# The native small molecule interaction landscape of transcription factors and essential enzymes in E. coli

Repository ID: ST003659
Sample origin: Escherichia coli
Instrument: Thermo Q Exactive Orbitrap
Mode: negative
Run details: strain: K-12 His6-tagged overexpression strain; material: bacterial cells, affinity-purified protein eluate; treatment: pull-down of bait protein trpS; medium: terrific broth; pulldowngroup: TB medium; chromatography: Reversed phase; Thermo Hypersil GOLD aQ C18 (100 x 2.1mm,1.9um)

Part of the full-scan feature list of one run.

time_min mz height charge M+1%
6.77 262.818 5.9e4 - -
6.77 394.975 5.5e4 - -
6.77 191.110 3.7e4 - -
6.77 140.985 3.1e4 - -
6.77 231.050 2.6e4 - -
6.77 195.029 2.4e4 - -
6.77 284.974 2.3e4 - -
6.79 383.280 7.1e4 - -
6.79 431.218 6.2e4 - -
6.79 163.087 3.1e4 - -
6.79 242.867 3.0e4 - -
6.79 216.830 2.4e4 - -
6.79 362.744 2.2e4 - -
6.81 327.254 4.6e4 - -
6.81 453.394 4.6e4 - -
6.81 270.215 3.7e4 - -
6.81 197.117 3.5e4 - -
6.81 185.111 2.7e4 - -
6.81 369.191 2.3e4 - -
6.83 177.039 7.6e4 - -
6.83 194.071 7.4e4 - -
6.83 286.976 4.8e4 - -
6.85 179.055 1.0e5 - -
6.85 555.259 6.8e4 - -
6.85 150.008 3.1e4 - -
6.85 327.181 2.6e4 - -
6.85 297.098 2.5e4 - -
6.87 368.976 1.2e5 - -
6.87 279.127 7.3e4 - -
6.87 167.850 5.2e4 - -
6.87 291.160 3.2e4 - -
6.87 229.127 2.7e4 - -
6.87 152.985 2.5e4 - -
6.87 123.080 2.5e4 - -
6.87 331.000 2.2e4 - -
6.90 475.245 7.9e4 - -
6.90 161.099 7.2e4 - -
6.92 157.032 3.9e4 - -
6.92 387.311 3.3e4 - -
6.92 173.099 2.9e4 - -
